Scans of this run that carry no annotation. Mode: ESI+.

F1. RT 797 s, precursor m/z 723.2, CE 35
223.2: 3936; 270.7: 894; 422.6: 9937; 561.1: 10000; 631.4: 4895

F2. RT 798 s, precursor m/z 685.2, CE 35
241.1: 684; 258.3: 1494; 267.9: 385; 278.2: 539; 288.9: 589; 325.2: 10000; 342.0: 3010; 342.7: 3572; 442.2: 1484; 486.8: 3274; 504.7: 4829; 505.5: 385; 521.9: 836; 569.5: 436; 649.0: 5166; 666.6: 2341

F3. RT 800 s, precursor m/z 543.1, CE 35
363.1: 4038; 381.1: 10000

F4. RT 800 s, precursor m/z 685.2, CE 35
258.9: 1572; 324.7: 9424; 325.9: 1178; 342.9: 2224; 358.6: 1759; 486.2: 10000; 486.9: 2198; 487.7: 2927; 505.2: 5361; 505.9: 352; 522.9: 1194; 613.4: 512; 648.7: 3291; 666.8: 8179

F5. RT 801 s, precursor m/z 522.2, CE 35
162.5: 136; 217.0: 242; 245.1: 200; 270.5: 977; 271.5: 652; 289.0: 1278; 296.5: 438; 297.4: 1567; 298.3: 664; 307.1: 245; 321.5: 118; 324.9: 10000; 342.2: 1920; 343.0: 2356; 360.0: 164; 360.9: 341; 421.2: 562; 476.1: 387; 486.7: 227; 504.7: 578

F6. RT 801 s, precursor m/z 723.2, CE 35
324.9: 6895; 380.9: 6323; 440.8: 2235; 487.2: 2236; 543.1: 8252; 545.9: 2617; 561.3: 10000

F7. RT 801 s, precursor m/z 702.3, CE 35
275.8: 1066; 378.1: 3389; 433.2: 1174; 498.6: 1613; 531.2: 10000

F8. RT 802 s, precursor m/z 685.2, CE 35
241.3: 979; 280.7: 629; 288.7: 1218; 290.3: 1392; 324.8: 10000; 326.1: 1497; 343.3: 1274; 428.8: 544; 429.8: 3247; 432.8: 330; 451.1: 667; 467.9: 2330; 486.3: 8467; 487.2: 4705; 488.3: 610; 503.7: 870; 504.7: 5952; 522.3: 793; 523.0: 1049; 528.7: 597; 641.0: 963; 649.2: 3259; 666.6: 8213

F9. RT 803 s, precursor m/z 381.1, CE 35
200.9: 7490; 217.9: 127; 219.0: 10000; 308.4: 715; 334.1: 296; 335.2: 521

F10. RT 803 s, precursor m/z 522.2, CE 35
163.0: 276; 179.9: 1266; 223.3: 305; 253.1: 223; 258.8: 726; 268.6: 817; 270.4: 710; 271.3: 203; 288.8: 2064; 296.3: 453; 297.6: 476; 298.5: 639; 299.3: 596; 307.0: 564; 325.0: 10000; 341.9: 295; 342.7: 9175; 343.4: 154; 485.1: 242; 486.7: 2357; 503.6: 285; 504.7: 1575

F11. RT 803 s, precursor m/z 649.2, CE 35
212.1: 263; 241.1: 109; 258.8: 196; 270.7: 255; 288.7: 1098; 307.1: 167; 324.9: 10000; 367.0: 117; 385.1: 252; 427.1: 244; 432.9: 120; 447.7: 427; 486.7: 6694; 567.4: 264; 607.5: 335; 612.7: 524; 613.3: 522; 630.7: 1019; 631.5: 306

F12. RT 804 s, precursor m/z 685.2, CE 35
360.9: 353; 363.1: 3184; 398.0: 1019; 409.0: 2537; 431.2: 2283; 525.2: 10000; 667.7: 756

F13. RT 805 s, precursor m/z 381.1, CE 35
128.0: 339; 200.9: 7285; 218.2: 3447; 219.1: 10000; 284.7: 125; 294.5: 134; 334.6: 107

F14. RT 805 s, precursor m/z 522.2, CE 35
162.9: 201; 258.9: 495; 270.5: 580; 283.4: 315; 288.9: 2380; 296.6: 449; 297.3: 266; 298.7: 1083; 306.7: 1120; 324.9: 10000; 341.0: 424; 342.6: 8218; 486.2: 591; 486.9: 4417; 504.3: 1276; 505.0: 249

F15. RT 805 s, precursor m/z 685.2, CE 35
352.2: 2065; 353.1: 2163; 363.0: 4333; 495.5: 1571; 525.2: 10000; 605.5: 5820

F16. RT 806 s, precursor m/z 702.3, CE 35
351.2: 1669; 368.7: 625; 406.5: 1426; 441.0: 2656; 449.9: 1848; 512.6: 517; 521.0: 1377; 531.2: 10000; 656.9: 2747; 684.0: 2166

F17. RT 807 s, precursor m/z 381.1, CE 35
109.0: 140; 200.9: 10000; 217.3: 233; 218.0: 352; 219.0: 8096; 363.2: 842

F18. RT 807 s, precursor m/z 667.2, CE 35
198.8: 923; 229.1: 537; 258.9: 333; 259.9: 1371; 288.9: 391; 324.9: 8403; 326.1: 658; 333.3: 641; 343.0: 222; 352.8: 193; 384.3: 1176; 405.1: 287; 444.9: 398; 449.9: 495; 485.7: 1052; 486.6: 5815; 495.7: 325; 503.9: 473; 505.2: 1357; 613.1: 1080; 648.9: 10000

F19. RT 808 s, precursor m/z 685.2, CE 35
246.1: 1208; 267.9: 647; 326.4: 1398; 344.2: 1932; 353.0: 994; 359.3: 276; 362.9: 418; 365.5: 831; 429.1: 1278; 515.2: 783; 525.2: 10000; 596.3: 1365

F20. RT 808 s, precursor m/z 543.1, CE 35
363.0: 5850; 364.1: 921; 381.0: 10000; 382.1: 1447

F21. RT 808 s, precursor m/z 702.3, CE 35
342.8: 5117; 359.7: 2778; 365.3: 3025; 371.7: 3611; 431.1: 1613; 491.6: 3149; 531.2: 10000; 540.2: 3093; 659.3: 4065

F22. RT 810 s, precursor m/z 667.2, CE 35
223.0: 2847; 241.1: 1266; 255.3: 1034; 270.9: 2280; 289.1: 1484; 290.1: 692; 324.9: 6274; 326.0: 3206; 343.1: 3518; 371.1: 1306; 409.0: 1614; 450.9: 1636; 486.1: 3782; 486.9: 10000; 505.0: 572; 519.6: 3342; 545.2: 1555; 587.9: 1674; 594.4: 746; 595.2: 2252; 612.8: 1866; 632.2: 1486; 648.8: 7544

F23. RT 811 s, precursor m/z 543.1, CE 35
363.0: 5840; 364.1: 916; 381.1: 10000; 382.1: 1367

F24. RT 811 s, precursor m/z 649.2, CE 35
223.0: 180; 229.1: 138; 270.9: 1116; 289.0: 571; 306.1: 567; 325.0: 10000; 327.2: 208; 336.9: 645; 366.9: 257; 388.1: 473; 433.3: 180; 450.8: 616; 478.3: 1061; 486.5: 4839; 501.1: 406; 558.9: 737; 631.8: 437

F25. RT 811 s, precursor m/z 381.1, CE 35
175.3: 291; 200.9: 9897; 202.0: 4932; 214.2: 1126; 219.0: 10000; 219.9: 8330; 234.9: 320; 236.1: 320; 267.2: 502; 268.5: 259; 270.6: 1254; 274.1: 409; 281.1: 1032; 309.4: 341; 320.3: 1097; 335.9: 1243; 353.1: 421; 364.2: 381; 380.9: 286

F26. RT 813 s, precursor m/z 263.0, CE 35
83.9: 992; 87.9: 105; 115.8: 160; 129.0: 1368; 130.0: 4373; 133.9: 1467; 147.1: 5322; 148.0: 489; 170.8: 186; 182.1: 210; 190.0: 220; 199.0: 378; 202.9: 387; 205.8: 301; 206.9: 182; 209.1: 1445; 217.0: 3452; 221.3: 155; 227.0: 4150; 228.1: 1619; 245.0: 10000; 246.2: 331

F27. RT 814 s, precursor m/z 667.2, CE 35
241.3: 1019; 288.8: 1901; 314.4: 2542; 324.7: 758; 325.3: 1732; 326.1: 2839; 354.9: 1986; 364.4: 10000; 486.3: 2964; 487.0: 2581; 495.6: 8506; 606.6: 6426; 648.8: 7188; 650.2: 2325

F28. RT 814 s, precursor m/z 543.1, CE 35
363.0: 4534; 364.0: 1882; 381.1: 10000; 382.1: 3271

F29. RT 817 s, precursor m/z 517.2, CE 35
175.1: 2974; 192.9: 1743; 263.2: 3147; 334.8: 4153; 337.7: 5747; 378.3: 1783; 415.1: 1337; 457.0: 3706; 481.5: 4248; 499.3: 10000; 500.2: 4473

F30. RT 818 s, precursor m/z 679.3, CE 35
205.1: 958; 273.0: 380; 274.1: 591; 337.0: 682; 505.0: 659; 517.0: 214; 543.3: 10000

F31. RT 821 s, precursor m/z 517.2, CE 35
175.0: 10000; 222.3: 508; 223.3: 1268; 242.3: 1344; 325.1: 809; 360.3: 538; 378.0: 422; 379.5: 977; 380.7: 1191; 384.4: 1054; 395.9: 489; 463.2: 786; 479.2: 526; 481.1: 1731

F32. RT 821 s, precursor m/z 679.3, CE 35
258.8: 778; 336.7: 725; 407.5: 865; 476.0: 415; 502.0: 259; 505.2: 1188; 516.8: 870; 543.3: 10000; 661.5: 288

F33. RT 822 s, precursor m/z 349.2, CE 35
111.9: 271; 129.0: 130; 175.0: 10000

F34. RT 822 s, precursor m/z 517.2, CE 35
175.0: 10000; 176.0: 6582; 179.1: 960; 209.0: 478; 269.4: 714; 281.1: 903; 296.4: 618; 321.1: 553; 336.3: 1082; 347.4: 352; 361.9: 1741; 371.5: 433; 372.3: 1142; 381.3: 729; 382.1: 627; 385.0: 329; 392.0: 674; 420.2: 303; 435.9: 504; 436.8: 1641; 457.8: 623; 500.2: 3521

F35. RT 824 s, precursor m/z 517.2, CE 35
175.1: 10000; 221.3: 595; 260.4: 608; 262.0: 800; 294.5: 736; 325.1: 848; 336.0: 587; 360.5: 1570; 388.4: 806; 481.3: 2328; 499.5: 3203

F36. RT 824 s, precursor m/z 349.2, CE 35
111.9: 227; 128.9: 165; 175.0: 10000

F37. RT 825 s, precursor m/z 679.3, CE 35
323.4: 645; 324.6: 2305; 336.8: 2654; 365.0: 993; 413.2: 1707; 497.9: 1220; 516.6: 1448; 532.1: 673; 543.1: 10000; 559.1: 1367; 564.2: 275; 644.4: 1056

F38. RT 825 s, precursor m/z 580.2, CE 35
184.0: 203; 192.0: 150; 201.9: 421; 220.9: 497; 238.0: 10000

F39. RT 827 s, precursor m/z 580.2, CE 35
183.9: 216; 192.0: 154; 202.0: 402; 220.8: 658; 238.0: 10000

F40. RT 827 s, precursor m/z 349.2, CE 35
111.9: 267; 129.0: 152; 175.0: 10000

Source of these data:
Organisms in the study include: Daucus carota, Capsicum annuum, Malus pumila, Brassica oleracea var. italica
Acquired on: LTQ-FT (Thermo Fisher Scientific)
This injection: organism: Daucus carota; isolate: KDRI2022_SE62_KP004; tissue: root
Project: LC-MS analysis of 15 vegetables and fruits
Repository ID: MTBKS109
